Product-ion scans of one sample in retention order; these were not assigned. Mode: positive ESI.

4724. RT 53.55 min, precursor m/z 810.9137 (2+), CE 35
Product m/z = 666.0858 679.9386 680.5993 722.6041 736.6102 737.4772 788.1418 1065.4686 1164.5099 1165.5321
Int. = 11 38 18 15 100 9 21 8 19 10

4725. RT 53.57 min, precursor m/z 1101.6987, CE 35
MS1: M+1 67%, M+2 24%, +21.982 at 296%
Product m/z = 339.2767 485.2533 486.2692 504.2986 607.2673 647.3428 665.2800 891.4327 1043.4054 1083.6604
Int. = 6 15 6 5 8 26 100 9 18 29

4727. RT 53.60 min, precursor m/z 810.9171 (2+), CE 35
Product m/z = 665.8295 666.6467 680.0657 723.0618 736.5860 737.4670 788.1330 1065.5479 1164.5737 1165.5931
Int. = 7 10 48 8 100 8 17 8 19 9

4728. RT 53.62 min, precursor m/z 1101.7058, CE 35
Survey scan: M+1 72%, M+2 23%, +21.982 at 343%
Product m/z = 339.2588 485.3934 486.2262 504.3678 607.4103 632.2200 647.2433 665.2745 1043.4028 1083.5499
Int. = 5 16 7 6 10 7 29 100 17 27

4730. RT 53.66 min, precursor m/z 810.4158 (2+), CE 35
Product m/z = 666.0829 679.8467 680.5207 722.3871 736.5814 787.8878 788.6206 793.2431 1164.5284 1165.5426
Int. = 13 32 22 9 100 11 9 7 17 10

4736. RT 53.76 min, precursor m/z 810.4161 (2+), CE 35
Product m/z = 666.0508 679.8002 680.4587 736.3571 737.0327 788.1216 793.4614 1164.5278 1165.5505 1221.5463
Int. = 20 60 44 100 82 28 14 30 14 14

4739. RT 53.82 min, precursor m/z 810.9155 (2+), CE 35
Product m/z = 666.0933 679.8469 680.4947 722.4055 736.5826 737.4529 787.8975 788.5317 1164.4780 1165.5544
Int. = 12 30 23 8 100 10 10 11 14 9

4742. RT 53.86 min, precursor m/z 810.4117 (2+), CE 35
Product m/z = 666.0303 680.0067 722.6262 736.5240 788.0510 793.5910 1065.4408 1164.5214 1165.6484 1221.5684
Int. = 16 55 14 100 18 7 10 20 9 7

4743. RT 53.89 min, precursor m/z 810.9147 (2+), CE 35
Product m/z = 666.0603 680.0722 722.6431 736.5616 737.4374 787.8950 788.5306 1065.4012 1164.5225 1165.5361
Int. = 15 58 15 100 12 10 11 8 18 9

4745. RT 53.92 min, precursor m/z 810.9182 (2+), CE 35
Product m/z = 666.0737 679.8087 680.4513 723.0537 736.5726 737.4649 788.0790 793.1622 1164.5327 1165.5544
Int. = 16 30 23 8 100 8 15 9 18 11

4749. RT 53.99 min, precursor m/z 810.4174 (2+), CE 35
Product m/z = 666.1205 680.0450 722.6153 736.6141 737.4918 787.8905 788.5634 1065.4619 1164.5127 1165.5332
Int. = 14 49 15 100 9 12 10 7 18 9

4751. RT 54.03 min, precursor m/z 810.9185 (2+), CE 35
Product m/z = 666.1246 680.0693 722.6649 736.3715 737.0001 788.1198 1065.4319 1164.5105 1165.5756 1221.5260
Int. = 29 88 29 100 84 28 13 31 13 14

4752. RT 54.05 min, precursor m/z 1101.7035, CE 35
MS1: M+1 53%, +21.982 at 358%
Product m/z = 485.3840 486.3333 607.3840 647.3624 665.3029 891.4420 892.4854 970.5835 1043.4688 1083.4648
Int. = 15 5 7 26 100 5 6 5 16 22

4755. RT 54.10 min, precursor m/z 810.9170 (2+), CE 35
Product m/z = 666.0798 680.0817 722.4072 736.6058 737.4400 788.0938 793.2529 1065.4730 1164.5662 1165.5288
Int. = 13 58 7 100 7 18 8 7 16 10

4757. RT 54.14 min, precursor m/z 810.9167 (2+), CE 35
Product m/z = 666.0860 680.0768 722.6140 736.5771 737.4355 787.8464 788.5716 793.3702 1164.4761 1165.5906
Int. = 16 55 18 100 8 10 13 9 20 10

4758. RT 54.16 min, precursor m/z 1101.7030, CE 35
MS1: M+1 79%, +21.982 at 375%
Product m/z = 485.3654 486.2802 607.4243 647.3560 665.2680 745.3575 892.3339 970.5272 1043.4227 1083.6472
Int. = 23 10 10 34 100 5 10 7 24 32

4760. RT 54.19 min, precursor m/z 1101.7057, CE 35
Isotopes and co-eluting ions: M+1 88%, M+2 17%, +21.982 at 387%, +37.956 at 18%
Product m/z = 391.3663 485.2600 486.1450 607.2495 647.3255 665.2614 891.5134 892.4773 1043.5635 1083.6029
Int. = 5 16 10 9 21 100 9 6 22 28

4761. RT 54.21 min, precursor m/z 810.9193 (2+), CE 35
Product m/z = 666.1358 679.8046 680.5456 722.6050 736.3407 736.9597 788.0386 793.0378 1164.5062 1165.5289
Int. = 25 78 54 22 91 100 31 19 36 25

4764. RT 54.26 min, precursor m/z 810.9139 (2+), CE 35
Product m/z = 666.0994 680.0352 722.6140 736.6019 737.4413 788.0959 793.2441 1164.4708 1165.5131 1221.5511
Int. = 13 48 12 100 8 18 8 19 8 7

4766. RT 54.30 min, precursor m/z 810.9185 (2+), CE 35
Product m/z = 666.0658 679.8378 680.5132 722.3586 723.0406 736.6133 737.4388 788.1263 1164.5103 1165.5879
Int. = 17 35 22 10 10 100 10 20 20 12

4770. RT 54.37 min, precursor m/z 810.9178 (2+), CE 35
Product m/z = 666.0722 680.0448 722.6218 736.3621 737.0045 788.1335 793.5002 1065.5161 1164.5405 1165.5715
Int. = 24 85 26 100 73 31 11 12 28 18

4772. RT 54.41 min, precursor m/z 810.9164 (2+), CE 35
Product m/z = 666.1277 680.0245 723.0408 736.5764 737.4526 788.1382 793.1340 1065.4733 1164.5029 1165.5344
Int. = 16 53 8 100 9 19 8 7 18 11

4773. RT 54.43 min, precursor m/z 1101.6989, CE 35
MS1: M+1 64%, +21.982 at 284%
Product m/z = 339.2596 485.3008 486.3287 504.3293 647.3586 665.3583 891.4708 988.4688 1043.4760 1083.5553
Int. = 6 15 6 6 23 100 6 6 14 27

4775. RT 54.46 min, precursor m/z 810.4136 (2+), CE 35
Product m/z = 666.0611 680.0605 722.6111 736.5337 737.3573 787.8277 788.5887 793.2155 1164.5186 1165.4705
Int. = 14 64 16 100 13 11 9 8 17 9

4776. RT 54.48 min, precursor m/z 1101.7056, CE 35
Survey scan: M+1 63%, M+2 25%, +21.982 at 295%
Product m/z = 485.2928 486.3090 607.3304 647.3395 665.3060 891.3245 892.3933 970.5736 1043.4067 1083.5913
Int. = 14 7 7 26 100 7 8 5 18 35

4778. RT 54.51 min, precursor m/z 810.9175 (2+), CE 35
Product m/z = 666.0959 680.0515 722.3943 723.0425 736.5955 787.8933 788.5989 1164.5107 1165.5386 1221.5719
Int. = 16 53 8 8 100 9 9 17 10 8

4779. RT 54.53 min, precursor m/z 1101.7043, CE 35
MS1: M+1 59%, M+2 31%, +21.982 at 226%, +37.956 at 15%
Product m/z = 485.3364 486.3553 607.3148 647.3486 665.3514 745.3329 891.4102 1042.9176 1043.6531 1083.6520
Int. = 15 8 9 34 100 7 9 7 14 26

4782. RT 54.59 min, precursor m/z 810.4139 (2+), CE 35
Product m/z = 666.0878 680.0648 722.6833 736.5840 737.4629 788.0838 1065.4308 1164.5203 1165.5273 1221.5774
Int. = 13 51 11 100 9 19 7 15 9 7

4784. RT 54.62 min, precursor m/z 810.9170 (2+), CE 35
Product m/z = 666.0776 680.0611 680.8962 722.6484 736.5558 737.3832 788.1317 1065.4937 1164.5481 1165.5745
Int. = 15 48 7 13 100 8 23 9 17 8

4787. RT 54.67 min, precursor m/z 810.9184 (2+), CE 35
Product m/z = 666.1172 679.7898 680.4082 722.4191 736.3651 737.0137 788.1069 1164.5336 1165.5730 1221.5715
Int. = 24 52 37 15 100 78 35 28 16 15

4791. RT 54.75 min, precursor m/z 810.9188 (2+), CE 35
Product m/z = 666.0751 679.7742 680.5298 722.6030 736.3618 737.0032 788.0776 793.5269 1164.5212 1165.5410
Int. = 25 55 46 26 100 83 31 14 29 17

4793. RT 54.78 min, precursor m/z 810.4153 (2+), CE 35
Product m/z = 666.0662 680.0376 722.6612 736.5812 737.4015 788.1311 793.6003 1065.4889 1164.5231 1165.5310
Int. = 15 48 11 100 15 20 8 9 17 9

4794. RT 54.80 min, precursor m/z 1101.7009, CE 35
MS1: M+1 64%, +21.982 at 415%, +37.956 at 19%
Product m/z = 339.2038 485.2114 486.1647 598.3096 607.2545 647.3080 665.3563 891.4338 1043.5713 1083.4681
Int. = 6 21 9 6 16 25 100 8 19 22

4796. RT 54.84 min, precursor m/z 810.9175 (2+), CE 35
Product m/z = 665.8378 680.0416 722.6154 736.5903 788.1003 793.1577 1065.4519 1164.5184 1165.5707 1221.5160
Int. = 8 51 14 100 19 7 8 17 10 8

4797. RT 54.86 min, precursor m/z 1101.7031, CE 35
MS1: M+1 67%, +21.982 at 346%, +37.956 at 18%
Product m/z = 339.2545 485.3093 486.3555 607.3447 647.3373 665.2845 891.3077 892.3414 1043.5941 1083.6273
Int. = 8 20 14 15 33 100 5 9 20 27

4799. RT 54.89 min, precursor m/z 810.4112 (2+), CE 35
Product m/z = 665.8248 679.8099 680.4265 722.6466 736.5441 788.0516 1065.4631 1164.4537 1165.5491 1221.5090
Int. = 10 39 21 17 100 15 10 19 7 8

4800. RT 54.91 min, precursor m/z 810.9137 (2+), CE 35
Product m/z = 665.8405 680.0285 722.6093 736.5562 737.4178 788.1181 1065.4349 1164.5073 1165.4736 1221.5522
Int. = 9 53 15 100 12 20 8 18 8 7

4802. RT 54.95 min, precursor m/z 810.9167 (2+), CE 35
Product m/z = 666.0927 679.8001 680.4703 722.3825 736.5836 737.4572 787.8929 788.5309 1164.5361 1165.5410
Int. = 14 31 25 9 100 9 10 10 18 8

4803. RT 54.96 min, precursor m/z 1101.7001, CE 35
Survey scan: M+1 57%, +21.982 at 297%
Product m/z = 485.2190 486.2200 607.2323 647.2603 665.3146 891.4526 892.4032 988.8322 1043.3274 1083.5713
Int. = 13 7 8 28 100 6 7 5 14 27

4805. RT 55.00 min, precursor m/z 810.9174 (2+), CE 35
Product m/z = 666.0734 680.0487 722.5999 736.3604 737.0049 788.0673 793.2741 1164.5020 1165.5972 1221.5787
Int. = 21 78 22 100 76 29 12 30 13 12

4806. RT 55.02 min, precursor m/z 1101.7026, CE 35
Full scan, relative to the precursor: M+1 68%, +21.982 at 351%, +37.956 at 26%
Product m/z = 339.2109 391.2644 485.2847 504.2350 607.1146 647.3303 665.3577 891.6274 1043.5032 1083.7056
Int. = 5 4 13 4 7 23 100 6 18 19

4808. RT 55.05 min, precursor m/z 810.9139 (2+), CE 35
Product m/z = 665.8538 680.0873 722.3610 723.0497 736.3749 737.0387 788.1163 793.5668 1164.5200 1165.5530
Int. = 13 83 14 12 100 72 28 14 30 17

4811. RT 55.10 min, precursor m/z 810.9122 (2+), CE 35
Product m/z = 666.0961 679.7892 680.4843 722.3873 736.5674 788.1049 1065.4576 1164.5449 1165.6113 1221.5623
Int. = 15 31 29 8 100 22 9 19 9 8

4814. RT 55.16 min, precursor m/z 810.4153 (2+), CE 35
Product m/z = 666.0600 680.0779 722.5933 736.5826 737.4844 787.9059 788.5458 793.6540 1164.4865 1165.5468
Int. = 14 51 13 100 8 12 10 9 15 9

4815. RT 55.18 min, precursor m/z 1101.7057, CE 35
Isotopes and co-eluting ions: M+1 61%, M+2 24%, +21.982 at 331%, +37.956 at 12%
Product m/z = 485.3064 486.3024 504.3988 607.3157 647.3552 665.3394 891.3428 892.3624 1043.3715 1083.6541
Int. = 12 6 5 6 22 100 5 5 19 22

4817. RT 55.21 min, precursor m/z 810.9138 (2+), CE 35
Product m/z = 666.5143 680.0764 722.4146 736.5737 737.4295 788.0773 793.1913 1065.4257 1164.5262 1165.5568
Int. = 8 49 9 100 11 19 9 8 17 10

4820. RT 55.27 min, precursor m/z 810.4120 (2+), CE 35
Product m/z = 666.0555 680.0609 722.5883 736.5737 737.4406 787.8264 788.4683 1065.4375 1164.4761 1165.5334
Int. = 15 48 14 100 9 11 13 8 15 11

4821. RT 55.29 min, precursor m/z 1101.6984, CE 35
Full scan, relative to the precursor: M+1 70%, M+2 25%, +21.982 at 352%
Product m/z = 339.2754 485.3298 486.2291 607.2646 647.3325 665.3236 891.4181 988.4124 1043.3940 1083.5547
Int. = 6 13 6 7 26 100 7 6 13 25

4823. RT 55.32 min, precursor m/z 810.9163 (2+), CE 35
Product m/z = 666.0540 680.0471 722.6068 736.6161 737.4675 788.1138 793.1893 1164.5798 1165.5510 1221.5756
Int. = 13 48 15 100 9 19 9 16 9 8

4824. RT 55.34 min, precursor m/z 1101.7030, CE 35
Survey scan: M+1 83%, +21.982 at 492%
Product m/z = 339.1982 485.2921 486.3340 607.2223 647.2814 665.3296 891.3737 892.3831 1043.5237 1083.6770
Int. = 7 17 5 8 23 100 5 6 17 28

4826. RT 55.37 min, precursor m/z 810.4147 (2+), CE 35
Product m/z = 666.0571 680.0349 722.6122 736.6057 737.4274 788.0767 793.2524 1065.4800 1164.5186 1165.5778
Int. = 14 48 13 100 8 18 7 10 20 9

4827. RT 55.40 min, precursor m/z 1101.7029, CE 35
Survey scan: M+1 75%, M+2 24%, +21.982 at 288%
Product m/z = 339.1935 485.3039 486.2314 607.2313 647.2968 665.2463 891.3958 892.5022 1043.4517 1083.5215
Int. = 7 20 10 10 36 100 7 8 21 32

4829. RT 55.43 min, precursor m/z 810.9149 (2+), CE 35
Product m/z = 666.0904 679.8698 680.5034 722.6542 736.5803 787.8743 788.5367 793.5750 1164.5281 1165.5342
Int. = 14 34 25 15 100 11 10 8 18 10

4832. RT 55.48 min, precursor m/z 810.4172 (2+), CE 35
Product m/z = 665.8365 679.7966 680.4662 722.5929 736.5926 737.4603 788.1242 793.2016 1164.5259 1165.5802
Int. = 9 30 27 14 100 7 20 8 19 10

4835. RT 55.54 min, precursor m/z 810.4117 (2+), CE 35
Product m/z = 665.9957 680.0141 722.6060 736.5325 787.8901 788.5009 793.1848 1065.5094 1164.5735 1221.5405
Int. = 17 52 18 100 15 7 8 11 19 8

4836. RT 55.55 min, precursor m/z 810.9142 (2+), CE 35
Product m/z = 665.8668 680.0341 722.3832 723.0799 736.3447 737.1079 788.0632 1065.4358 1164.5464 1165.5306
Int. = 14 79 13 12 100 74 29 14 23 13

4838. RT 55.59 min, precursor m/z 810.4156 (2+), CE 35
Product m/z = 666.0330 680.0227 722.6384 736.6298 737.4635 788.1086 793.1330 1065.4702 1164.5166 1165.5820
Int. = 15 50 15 100 11 18 8 9 16 10

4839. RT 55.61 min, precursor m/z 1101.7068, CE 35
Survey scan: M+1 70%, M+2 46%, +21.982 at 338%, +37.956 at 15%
Product m/z = 339.2113 485.3359 486.3619 607.3235 647.2305 665.3367 833.3644 891.3381 1043.4177 1083.6781
Int. = 6 23 9 11 25 100 6 7 28 27

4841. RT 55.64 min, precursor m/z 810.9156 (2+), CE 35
Product m/z = 665.7844 679.7969 680.4695 723.0044 736.5831 737.4307 788.1397 1164.5729 1165.5487 1221.5256
Int. = 9 30 29 9 100 9 19 19 9 8

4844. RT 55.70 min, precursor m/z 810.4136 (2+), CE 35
Product m/z = 666.1318 679.8564 680.5087 722.6462 736.5569 737.3710 788.1116 793.5375 1164.6044 1165.6064
Int. = 15 32 22 14 100 11 12 9 14 9

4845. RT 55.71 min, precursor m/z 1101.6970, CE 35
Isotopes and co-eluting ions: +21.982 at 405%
Product m/z = 339.1367 372.2990 485.2359 486.2293 607.2090 647.2277 665.2770 892.4606 1043.5190 1083.5425
Int. = 7 4 18 8 11 28 100 5 14 26

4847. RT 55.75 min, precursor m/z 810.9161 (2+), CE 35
Product m/z = 666.0992 680.0629 722.7010 736.3721 737.0089 788.1370 793.1609 1164.5172 1165.5294 1221.5859
Int. = 23 87 25 100 74 27 13 28 18 12

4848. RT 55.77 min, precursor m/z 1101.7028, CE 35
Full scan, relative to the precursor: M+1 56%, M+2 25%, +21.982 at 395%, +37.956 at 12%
Product m/z = 339.0709 485.3283 486.3767 607.3567 647.1923 665.2806 834.4026 892.2767 1043.5596 1083.6555
Int. = 7 14 6 8 28 100 6 8 17 24

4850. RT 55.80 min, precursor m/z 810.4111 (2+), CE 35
Product m/z = 666.0807 680.0026 722.5966 736.5289 788.1225 793.1771 1065.4731 1164.5861 1165.5450 1221.5991
Int. = 15 61 18 100 20 10 10 21 9 10

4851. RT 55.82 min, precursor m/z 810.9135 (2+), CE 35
Product m/z = 666.0506 680.0402 722.5792 736.5615 737.4075 788.0881 1065.4519 1164.5161 1165.5511 1221.5549
Int. = 15 51 13 100 10 17 9 18 9 8

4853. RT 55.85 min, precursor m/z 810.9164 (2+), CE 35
Product m/z = 666.0456 680.0341 722.6677 736.5692 737.4589 788.1434 1065.5132 1164.5193 1165.5585 1221.5739
Int. = 13 49 13 100 8 19 7 16 10 7

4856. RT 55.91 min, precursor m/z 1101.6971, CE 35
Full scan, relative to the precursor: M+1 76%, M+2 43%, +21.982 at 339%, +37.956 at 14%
Product m/z = 485.2780 486.2002 598.3989 607.2960 647.3419 665.3748 891.3647 970.6067 1043.3763 1083.6831
Int. = 12 10 5 12 28 100 5 5 13 22

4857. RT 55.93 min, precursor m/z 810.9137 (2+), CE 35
Product m/z = 665.8874 679.8523 680.4813 722.3740 722.9920 736.5802 737.4388 788.1028 1164.4857 1165.5625
Int. = 8 37 20 10 7 100 7 19 16 10

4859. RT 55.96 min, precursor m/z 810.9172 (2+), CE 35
Product m/z = 666.0899 680.0652 722.6166 736.5624 788.1393 793.2183 1065.4614 1164.5208 1165.5780 1221.5381
Int. = 14 51 13 100 19 9 7 17 9 8

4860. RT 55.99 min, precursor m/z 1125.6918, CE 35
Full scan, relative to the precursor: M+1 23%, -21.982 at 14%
Product m/z = 995.6560 996.7000 1039.7455 1066.5787 1067.6418 1097.6804 1106.7382 1107.6779
Int. = 3 5 4 41 100 5 8 30

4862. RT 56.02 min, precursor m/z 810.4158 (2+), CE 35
Product m/z = 666.0748 679.8215 680.5082 722.6331 736.3466 737.0197 788.0994 1164.5448 1165.5778 1221.5298
Int. = 25 48 45 22 100 73 28 27 15 13

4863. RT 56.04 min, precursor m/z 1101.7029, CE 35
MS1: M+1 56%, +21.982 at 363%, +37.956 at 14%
Product m/z = 339.1740 485.3084 486.3895 607.4080 647.2678 665.2510 891.3900 892.3783 1043.4927 1083.7019
Int. = 7 18 5 6 22 100 6 5 16 19

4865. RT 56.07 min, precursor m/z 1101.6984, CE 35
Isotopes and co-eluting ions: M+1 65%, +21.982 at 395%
Product m/z = 485.2982 486.3142 607.3685 632.4004 647.3132 665.2574 891.4453 970.6331 1043.4377 1083.6874
Int. = 16 9 11 7 40 100 7 6 21 30

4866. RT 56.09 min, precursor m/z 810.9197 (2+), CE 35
Product m/z = 666.0569 680.0966 722.6364 736.5859 737.4655 788.0871 793.2139 1065.5117 1164.5422 1165.6284
Int. = 12 50 13 100 10 20 8 8 17 10

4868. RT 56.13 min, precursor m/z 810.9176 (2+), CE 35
Product m/z = 665.8503 679.8098 680.5776 722.3587 736.5987 737.4507 787.9246 1065.5212 1164.5126 1165.5167
Int. = 8 34 24 8 100 8 11 8 14 10

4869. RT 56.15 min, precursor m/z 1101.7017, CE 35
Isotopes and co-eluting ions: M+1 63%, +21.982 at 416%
Product m/z = 339.2729 485.3006 486.2582 504.3228 607.2833 647.3715 665.2813 891.3857 1043.4951 1083.6469
Int. = 6 16 11 6 8 26 100 6 17 22

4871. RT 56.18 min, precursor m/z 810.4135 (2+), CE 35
Product m/z = 665.8592 680.0482 722.6041 736.5723 737.4297 788.1526 1065.3966 1164.4814 1165.5679 1221.5870
Int. = 10 51 14 100 11 19 10 18 10 9

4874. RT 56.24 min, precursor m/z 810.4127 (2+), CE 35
Product m/z = 666.0318 680.0494 722.5956 736.5563 737.4294 788.0821 1065.4548 1164.5103 1165.5155 1221.5743
Int. = 14 57 13 100 12 20 8 17 10 9

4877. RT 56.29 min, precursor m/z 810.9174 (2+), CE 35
Product m/z = 666.5181 679.8395 680.4414 722.6126 736.3126 737.0129 788.1506 793.1763 1164.5229 1165.5737
Int. = 16 52 46 24 100 91 37 16 35 19

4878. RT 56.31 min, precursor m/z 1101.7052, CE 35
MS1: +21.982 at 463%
Product m/z = 339.3694 485.2568 486.1996 607.3278 647.4310 665.2881 891.6327 892.4214 1043.4290 1083.6141
Int. = 6 15 9 9 22 100 6 7 24 26

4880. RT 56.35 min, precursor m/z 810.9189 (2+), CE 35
Product m/z = 666.0563 680.0591 722.6328 736.5847 737.4468 788.1238 793.0640 1065.4690 1164.5048 1165.5579
Int. = 13 53 12 100 9 17 8 8 16 8

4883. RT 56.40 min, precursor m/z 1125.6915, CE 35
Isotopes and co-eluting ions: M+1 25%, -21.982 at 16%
Product m/z = 995.6212 996.6671 1039.8253 1065.7585 1066.6436 1067.6411 1097.7146 1107.1521 1107.7585
Int. = 3 5 4 4 32 100 3 13 19

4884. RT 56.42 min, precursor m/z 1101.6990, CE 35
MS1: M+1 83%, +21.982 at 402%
Product m/z = 339.1888 485.3383 607.2377 647.2094 665.2742 891.4146 892.4708 988.3477 1043.4263 1083.5911
Int. = 6 16 9 26 100 7 8 6 20 24

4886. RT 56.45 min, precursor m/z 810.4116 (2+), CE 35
Product m/z = 665.9894 680.0004 722.3826 736.5207 788.0535 793.5473 1065.4863 1164.5043 1165.5248 1221.5874
Int. = 14 55 9 100 18 8 7 19 7 8

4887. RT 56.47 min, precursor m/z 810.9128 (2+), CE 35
Product m/z = 679.7794 680.5091 736.5287 737.4307 787.8614 788.6050 793.1347 1164.4692 1165.5482 1221.5455
Int. = 25 26 100 9 10 8 9 16 8 8

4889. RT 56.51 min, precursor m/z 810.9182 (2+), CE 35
Product m/z = 666.0786 679.8162 680.4783 722.4103 736.5712 737.4355 787.9026 788.5938 1164.5585 1165.5568
Int. = 15 31 27 9 100 11 10 11 18 10

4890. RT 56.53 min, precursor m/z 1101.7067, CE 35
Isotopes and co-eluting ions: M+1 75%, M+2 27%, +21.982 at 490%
Product m/z = 339.2818 485.2787 486.2592 607.3647 647.3151 665.2950 891.3866 970.5012 1043.3499 1083.6835
Int. = 7 21 8 9 24 100 7 7 17 23

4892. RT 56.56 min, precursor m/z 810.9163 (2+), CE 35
Product m/z = 666.0368 680.0080 722.5862 736.5358 737.4396 788.0714 793.2311 1065.4600 1164.5249 1165.5449
Int. = 12 54 12 100 14 15 9 9 18 10

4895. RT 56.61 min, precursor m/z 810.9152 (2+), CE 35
Product m/z = 665.8250 680.0425 722.6232 736.6118 737.4615 788.1678 793.3305 1065.4170 1164.5265 1165.5341
Int. = 8 48 15 100 9 17 7 7 15 10

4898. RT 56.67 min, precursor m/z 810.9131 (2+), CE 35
Product m/z = 666.0687 679.8558 680.5172 722.6570 736.5993 787.8463 788.5895 1065.4563 1164.5068 1165.5903
Int. = 15 30 22 13 100 10 9 9 16 9

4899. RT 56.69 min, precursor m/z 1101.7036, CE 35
Product m/z = 339.1976 485.2150 504.3429 607.1292 647.3441 665.2778 891.3010 892.2405 1043.5167 1083.6887
Int. = 6 17 6 8 24 100 10 9 23 30

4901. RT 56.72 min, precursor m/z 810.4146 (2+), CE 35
Product m/z = 666.0580 679.8645 680.5007 722.3531 736.3653 737.0035 788.0773 1164.4989 1165.5288 1221.5984
Int. = 20 55 38 15 100 74 29 29 14 14

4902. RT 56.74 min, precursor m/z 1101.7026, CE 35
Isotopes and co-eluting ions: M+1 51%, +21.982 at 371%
Product m/z = 485.2664 607.3616 647.3372 665.3189 891.5659 892.4863 970.5818 988.5054 1043.3795 1083.5344
Int. = 11 13 29 100 6 5 6 5 15 32

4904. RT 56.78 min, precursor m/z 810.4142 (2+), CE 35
Product m/z = 666.0782 680.0811 722.6934 736.5767 737.3959 788.1161 793.5547 1065.5107 1164.5405 1165.5813
Int. = 17 56 15 100 11 18 9 9 22 9

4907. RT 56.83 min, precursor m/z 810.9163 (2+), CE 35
Product m/z = 665.8283 666.5731 680.0164 722.6318 736.3397 737.0095 788.1114 1065.4821 1164.5500 1165.5931
Int. = 13 14 84 25 100 80 33 14 27 18

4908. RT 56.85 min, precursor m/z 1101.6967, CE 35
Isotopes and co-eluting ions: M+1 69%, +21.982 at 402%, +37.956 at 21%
Product m/z = 339.2372 485.3232 486.3127 607.3765 647.3278 665.3333 891.4531 892.4452 1043.2942 1083.6984
Int. = 4 18 8 7 35 100 6 5 17 24

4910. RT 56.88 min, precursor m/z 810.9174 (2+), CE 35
Product m/z = 666.0471 680.0295 722.5919 736.5689 737.4213 788.1202 793.1502 1164.5112 1165.5443 1221.6138
Int. = 15 53 16 100 12 21 9 17 9 8

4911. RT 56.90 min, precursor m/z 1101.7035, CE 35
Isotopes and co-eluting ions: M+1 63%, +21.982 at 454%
Product m/z = 485.3322 486.2559 504.3589 607.2452 647.2915 665.3483 891.2806 892.3848 1043.4375 1083.5031
Int. = 20 9 7 6 35 100 8 8 21 32

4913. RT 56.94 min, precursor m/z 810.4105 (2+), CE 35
Product m/z = 665.9800 679.9753 722.5793 736.5199 788.0537 793.2261 1065.4551 1164.5176 1165.5261 1221.5425
Int. = 15 54 16 100 18 8 9 19 8 8

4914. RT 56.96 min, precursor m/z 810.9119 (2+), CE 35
Product m/z = 665.7942 666.4737 679.8030 680.4374 722.6303 736.5791 737.4572 788.1277 1164.5469 1165.5602
Int. = 8 8 28 27 15 100 8 18 16 9

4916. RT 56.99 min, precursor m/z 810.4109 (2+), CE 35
Product m/z = 666.0942 679.7939 680.4684 722.7327 736.3677 737.0178 788.0836 1065.5403 1164.5480 1165.5928
Int. = 27 54 47 23 100 81 35 12 33 19

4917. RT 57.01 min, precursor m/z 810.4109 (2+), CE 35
Product m/z = 666.0436 680.0129 722.6151 736.5346 788.0854 793.1821 1065.4445 1164.5205 1165.6185 1221.5737
Int. = 15 51 15 100 18 13 10 20 9 8

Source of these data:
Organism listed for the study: Eucommia ulmoides
Mass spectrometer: LTQ-FT (Thermo Fisher Scientific)
Sample: organism: Eucommia ulmoides; tissue: leaf; isolate: KDRI2022_SE33_EU0001
Project: Eucommia ulmoides leaf metabolite analysis
Accession: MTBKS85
